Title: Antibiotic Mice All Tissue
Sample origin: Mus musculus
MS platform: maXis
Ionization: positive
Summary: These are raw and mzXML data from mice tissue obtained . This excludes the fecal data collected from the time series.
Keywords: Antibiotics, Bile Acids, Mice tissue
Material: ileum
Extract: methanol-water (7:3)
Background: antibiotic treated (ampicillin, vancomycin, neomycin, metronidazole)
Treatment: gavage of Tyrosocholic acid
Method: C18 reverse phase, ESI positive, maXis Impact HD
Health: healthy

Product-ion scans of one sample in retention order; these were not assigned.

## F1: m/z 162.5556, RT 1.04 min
93.0628	7
102.0496	7
103.0543	100
110.0716	6
118.0625	6
120.0804	84
127.0486	7
133.0345	11
136.0233	7
147.0343	7

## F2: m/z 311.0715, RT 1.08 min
131.0187	12
136.0737	27
146.0634	11
168.0275	11
177.0237	11
185.0406	37
186.0366	10
203.0506	100
204.0524	23
205.0459	10

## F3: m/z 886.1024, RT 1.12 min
149.0316	9
175.1189	33
188.0630	5
265.0777	100
266.0788	17
342.1190	6
481.1966	7
588.0912	5
644.0062	28
693.0385	5

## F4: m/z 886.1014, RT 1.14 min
144.0599	6
149.0332	8
166.0840	6
167.0908	5
175.1197	21
248.0728	5
265.0782	100
644.0074	17
645.0170	9
835.1436	5

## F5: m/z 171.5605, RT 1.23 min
79.0519	48
105.0336	58
110.0405	46
110.0608	67
117.0327	55
123.0423	96
127.0504	71
131.0194	73
149.0151	65
167.0335	100

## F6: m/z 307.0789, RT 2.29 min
97.0297	19
110.0339	10
135.0355	10
136.0326	8
136.0622	94
140.1033	7
152.0565	100
153.0404	15
230.1348	9
261.1572	11

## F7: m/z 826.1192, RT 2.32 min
146.0590	4
188.0706	50
189.0717	4
203.1181	3
205.0971	23
206.0989	2
622.0287	100
623.0313	12
624.0333	3

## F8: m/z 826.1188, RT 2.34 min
188.0698	53
189.0734	9
205.0958	22
206.0981	2
622.0291	100
623.0320	14
624.0253	2

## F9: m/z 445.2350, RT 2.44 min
126.0671	13
136.0618	100
137.0608	12
143.1181	9
152.0563	27
155.1161	11
159.0785	9
199.1062	19
201.0856	10
215.1385	16

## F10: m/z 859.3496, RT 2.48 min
163.0591	48
173.0926	26
186.0793	15
204.0884	100
274.0963	24
292.1007	13
366.1399	61
528.1943	20
704.3448	49
705.3524	21

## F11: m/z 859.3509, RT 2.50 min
163.0605	50
173.0918	19
204.0858	100
292.1024	12
325.1140	16
366.1394	41
454.2206	11
528.1876	20
704.3439	66
705.3486	28

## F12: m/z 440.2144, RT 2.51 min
110.0722	5
136.0614	100
137.0628	13
143.1166	9
152.0569	7
169.1344	7
182.0772	5
216.0863	15
217.1182	8
227.1059	7
